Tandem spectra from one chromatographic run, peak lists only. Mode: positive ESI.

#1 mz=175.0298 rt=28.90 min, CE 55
              MZ    rel. int. (%)
=================================
        127.8865              100
        141.9510               90
         64.0402               76
         50.0527               71

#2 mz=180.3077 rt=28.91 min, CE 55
              MZ    rel. int. (%)
=================================
        119.3241              100
         82.6625              100
         82.0466               89
         64.8588               88
         76.1521               87
         91.5959               84
         95.6396               82
         80.7542               78
         57.9365               68

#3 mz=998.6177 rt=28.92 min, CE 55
              MZ    rel. int. (%)
=================================
        454.9116              100
        591.3391               94
        787.6863               91
        539.4233               87
        919.3840               84
        318.6929               83
        932.2435               83
        770.8950               81
        705.0335               80
        159.7971               79

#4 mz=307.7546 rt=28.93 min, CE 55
              MZ    rel. int. (%)
=================================
        153.9174              100
        192.2003               91
        253.0637               91
        194.8461               88
         92.0692               80

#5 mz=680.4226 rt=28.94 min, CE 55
              MZ    rel. int. (%)
=================================
        445.2383              100
        238.1561               96
        664.4353               95
        189.1712               85
        149.9937               76

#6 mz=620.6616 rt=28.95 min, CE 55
              MZ    rel. int. (%)
=================================
        252.7128              100
        178.8578               96
        177.6748               93
        139.6632               91
         59.7155               85
         74.7473               84
         50.0956               72
         51.7621               65

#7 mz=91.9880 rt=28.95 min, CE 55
              MZ    rel. int. (%)
=================================
         60.2752              100
         61.7309               96
         50.3381               76
         63.2589               75

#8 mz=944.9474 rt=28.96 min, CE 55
              MZ    rel. int. (%)
=================================
        541.6617              100
        431.3300               84
        360.0025               82
        424.1254               74
        167.8474               73
         65.9798               61

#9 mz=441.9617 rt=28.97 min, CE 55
              MZ    rel. int. (%)
=================================
        235.7944              100
        137.6104               87
        196.2827               83
         50.9657               66

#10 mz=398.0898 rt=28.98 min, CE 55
              MZ    rel. int. (%)
=================================
        236.2945              100
        360.2558               96
        102.1422               83
        217.9688               81
         69.9171               80
         56.9558               72

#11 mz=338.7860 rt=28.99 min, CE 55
              MZ    rel. int. (%)
=================================
        214.8665              100
        210.0530               91
        165.0649               83
         56.8926               74

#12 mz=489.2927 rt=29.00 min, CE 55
              MZ    rel. int. (%)
=================================
        266.8482              100
        423.2643               99
        184.8404               99
        398.6622               98
        435.9558               95
        473.9753               94
        101.8558               78
         71.0111               74

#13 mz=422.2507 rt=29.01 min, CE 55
              MZ    rel. int. (%)
=================================
        411.2976              100
        142.9852               91
        105.0228               90
        185.7890               89
         64.9208               81

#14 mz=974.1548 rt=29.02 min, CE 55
              MZ    rel. int. (%)
=================================
        139.4543              100
        567.9185               93
        114.5632               85
        178.4702               85
        124.5025               81
        117.8206               77
         75.6659               76
         94.2061               75
         79.9060               71

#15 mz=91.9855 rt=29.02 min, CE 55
              MZ    rel. int. (%)
=================================
         81.8520              100
         51.8757               99
         66.9850               93
         56.0084               85
         51.6137               83

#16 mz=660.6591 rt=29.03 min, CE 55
              MZ    rel. int. (%)
=================================
        608.1260              100
        407.2236               88
        263.0177               81
        590.8859               78
        142.1264               73
        127.8731               72

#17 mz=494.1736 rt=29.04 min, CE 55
              MZ    rel. int. (%)
=================================
         99.5992              100
        348.0259               97
        229.6011               93
         53.8413               91
         82.3196               90
         74.5975               80

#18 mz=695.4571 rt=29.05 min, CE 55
              MZ    rel. int. (%)
=================================
        259.1891              100
        521.5298               91
        640.6470               88
        321.7707               82

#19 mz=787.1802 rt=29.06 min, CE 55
              MZ    rel. int. (%)
=================================
        507.7239              100
        701.5510               99
         78.8646               95
         93.4483               92
         70.2758               90
         91.1269               90

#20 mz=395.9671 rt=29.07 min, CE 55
              MZ    rel. int. (%)
=================================
        133.3703              100
        361.1974               94
         87.3838               92
        138.4530               92
         69.6164               80
         92.6670               77
         58.5406               71

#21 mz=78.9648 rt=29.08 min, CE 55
              MZ    rel. int. (%)
=================================
         63.7267              100
         61.0709               84
         74.4518               77
         53.3747               77
         60.2023               76
         69.5564               75

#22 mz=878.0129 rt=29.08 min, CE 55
              MZ    rel. int. (%)
=================================
         94.1240              100
         99.9827               95
        385.2688               94
        268.9743               88

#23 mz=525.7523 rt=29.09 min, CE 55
              MZ    rel. int. (%)
=================================
        154.1290              100
         88.5092               87
         85.6386               86
         81.8328               85
        119.4131               84
        206.8274               82
        100.5237               79
         88.4632               73
         86.3528               71
         50.7815               68

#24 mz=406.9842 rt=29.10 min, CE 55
              MZ    rel. int. (%)
=================================
        271.0865              100
         55.1507               96
        112.4360               95
         67.4129               94
         81.2591               93
        160.1145               92
        131.3392               88
         56.6576               79
         58.4528               71
         53.9119               71

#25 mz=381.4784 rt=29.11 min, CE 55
              MZ    rel. int. (%)
=================================
        200.8423              100
        151.3458               99
        123.8140               92
        139.4300               91
         74.5558               90
        108.7283               88
        151.5845               87
        150.5684               82
         56.1479               75
         60.1429               71

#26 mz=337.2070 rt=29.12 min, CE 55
              MZ    rel. int. (%)
=================================
         80.0321              100
         66.2908               91
         91.1186               90
         50.0883               89
         77.3459               88
         69.4098               88
        150.9900               87
         71.4543               81
         94.3398               81
         53.1753               77

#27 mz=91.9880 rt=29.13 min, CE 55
              MZ    rel. int. (%)
=================================
         71.2065              100
         53.2476               91
         58.8202               89

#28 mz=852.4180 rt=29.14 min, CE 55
              MZ    rel. int. (%)
=================================
        401.8505              100
        159.8254               96
        216.2303               89
        121.0110               74

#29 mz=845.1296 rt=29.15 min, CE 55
              MZ    rel. int. (%)
=================================
        786.7504              100
        544.6479               91
        517.4152               90
        335.6565               83
        111.0856               79
         78.9920               77
        333.4085               75
         84.0007               74

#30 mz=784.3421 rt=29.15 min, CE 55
              MZ    rel. int. (%)
=================================
        535.3854              100
        517.6790              100
         88.8978               98
        164.9402               85

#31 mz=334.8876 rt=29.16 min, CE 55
              MZ    rel. int. (%)
=================================
        129.4591              100
         54.2561               87
         79.7561               80
        140.7431               80
         77.2691               77
         84.0387               72
         66.4079               72

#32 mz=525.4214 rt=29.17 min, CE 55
              MZ    rel. int. (%)
=================================
        248.1228              100
        133.8721               82
        100.8839               81
        323.0651               81
         59.9220               72

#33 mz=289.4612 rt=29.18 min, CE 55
              MZ    rel. int. (%)
=================================
        105.6734              100
        137.9149               90
         96.9366               89
         52.6269               65

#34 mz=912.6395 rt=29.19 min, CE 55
              MZ    rel. int. (%)
=================================
        493.4193              100
        774.8301               96
        541.6564               94
        527.9227               94
        572.7478               91
        473.3608               81

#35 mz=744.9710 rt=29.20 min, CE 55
              MZ    rel. int. (%)
=================================
        281.9588              100
        617.6304               96
        511.7729               95
        213.9320               90
         72.0095               86
         85.9093               85

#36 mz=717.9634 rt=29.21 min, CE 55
              MZ    rel. int. (%)
=================================
        455.6522              100
         61.9502               99
        455.4441               96
        211.2431               96
        174.1843               85
         67.0105               74

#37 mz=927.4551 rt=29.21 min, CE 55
              MZ    rel. int. (%)
=================================
        409.8571              100
        768.9061               95
        283.1933               94
         87.9370               89
        135.0006               88
        284.0291               87

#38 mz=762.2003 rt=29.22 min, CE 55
              MZ    rel. int. (%)
=================================
        507.7250              100
        533.5883               99
        183.0950               86
        232.1494               82
         70.1045               74

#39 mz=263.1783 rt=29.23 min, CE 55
              MZ    rel. int. (%)
=================================
        223.7743              100
         61.3041               98
         86.7546               92
         83.7144               86
         69.9127               79
         51.1609               71

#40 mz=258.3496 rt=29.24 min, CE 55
              MZ    rel. int. (%)
=================================
         91.7263              100
        135.6242               87
         51.6232               83
         53.5214               81
         57.5814               79

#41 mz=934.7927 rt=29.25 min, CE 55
              MZ    rel. int. (%)
=================================
        112.8421              100
        689.2537               98
        159.8452               92
         93.9484               90
        435.6544               88
         97.0756               86

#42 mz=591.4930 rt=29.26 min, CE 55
              MZ    rel. int. (%)
=================================
        508.0843              100
        517.5844               92
        409.1048               90
        537.6758               88
        179.8582               81
        355.0764               79
         65.9448               67

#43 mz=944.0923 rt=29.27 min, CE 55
              MZ    rel. int. (%)
=================================
        920.2004              100
        206.4085               99
        131.6149               91
         91.5641               88
         91.3122               88
        102.6503               82
        137.0905               79
         76.9219               68

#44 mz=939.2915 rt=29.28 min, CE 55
              MZ    rel. int. (%)
=================================
        523.9546              100
        907.5244               85
        184.2487               85
         89.4040               73
         68.9594               65

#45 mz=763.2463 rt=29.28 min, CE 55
              MZ    rel. int. (%)
=================================
        698.9306              100
        435.4366               99
        509.6945               99
        101.9886               89
        588.5365               87
        282.2594               84

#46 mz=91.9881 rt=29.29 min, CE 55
              MZ    rel. int. (%)
=================================
         51.3869              100
         81.4001               94
         70.7326               92
         53.0597               87

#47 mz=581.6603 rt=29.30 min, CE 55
              MZ    rel. int. (%)
=================================
        236.7660              100
         80.0401               80
        472.0650               78
         69.7710               71
         59.4778               65

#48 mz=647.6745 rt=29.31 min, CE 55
              MZ    rel. int. (%)
=================================
        105.9843              100
        486.1535               90
        174.7861               83
        514.2507               81
        634.1727               78
         71.1056               73
        229.1628               72
        107.0406               71
        291.7856               65

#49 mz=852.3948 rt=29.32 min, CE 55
              MZ    rel. int. (%)
=================================
         60.0742              100
        189.1138               97
         76.9610               95
         97.1049               93
        148.8281               92
         62.9414               71

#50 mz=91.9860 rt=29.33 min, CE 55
              MZ    rel. int. (%)
=================================
         84.6690              100
         76.0208               96
         67.8578               87

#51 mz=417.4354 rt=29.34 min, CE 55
              MZ    rel. int. (%)
=================================
         54.8616              100
         62.5587               96
        216.3717               94
        204.5199               91
         86.5227               91
         50.7484               87
         53.9082               84
         84.5923               84
         55.5528               82

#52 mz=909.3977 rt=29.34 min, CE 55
              MZ    rel. int. (%)
=================================
        729.9975              100
        435.2339               96
        233.7062               94
        256.3366               91
        101.3972               80
         63.0036               78
         69.2684               75

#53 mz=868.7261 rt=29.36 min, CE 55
              MZ    rel. int. (%)
=================================
        681.8344              100
        107.1073               90
         79.8066               82
         91.5141               77

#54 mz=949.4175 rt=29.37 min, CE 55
              MZ    rel. int. (%)
=================================
        818.3274              100
        344.8641               95
        853.1542               94
        133.8229               89
         71.0014               72

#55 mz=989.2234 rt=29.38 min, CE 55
              MZ    rel. int. (%)
=================================
        314.8899              100
        511.7416               86
        625.2602               84
        199.2481               77

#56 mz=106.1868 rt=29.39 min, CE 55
              MZ    rel. int. (%)
=================================
         71.9514              100
         67.9877               95
         56.9158               90
        102.9466               90
         71.9475               89
         52.9600               86
         94.0512               86
         91.9888               84
         60.9520               82
         62.0940               82

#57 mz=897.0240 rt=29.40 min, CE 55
              MZ    rel. int. (%)
=================================
        552.2325              100
        854.2209               91
        766.1936               89
        451.1759               79
        123.8554               76
        467.8701               73
        142.0861               68

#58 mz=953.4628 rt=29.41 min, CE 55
              MZ    rel. int. (%)
=================================
        473.4032              100
        413.6586               99
        105.4570               88
         93.9267               72

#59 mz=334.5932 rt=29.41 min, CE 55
              MZ    rel. int. (%)
=================================
        250.7449              100
        248.9283               94
        161.3244               92
         84.9380               84
         52.6229               71

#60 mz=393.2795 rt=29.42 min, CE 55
              MZ    rel. int. (%)
=================================
        147.9782              100
        287.9425               97
        221.8945               96
        265.2598               93
         71.9867               90
        210.1197               86
        156.9490               83
        176.8083               83
         77.0909               79
         54.0229               69

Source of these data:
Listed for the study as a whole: Human (Intestinal bacteria), Mouse (Intestinal bacteria), Bacteroides (B.fragilis and B.thetaiotaomicron)
Instrument: Thermo Q-Exactive HF
Treatment: 13C-labelled inulin tracer
Material: microbial cells
Method: Fmoc-derivatization-LC-HRMS
Time: 24 h
Run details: sample source: mouse feces
Dataset: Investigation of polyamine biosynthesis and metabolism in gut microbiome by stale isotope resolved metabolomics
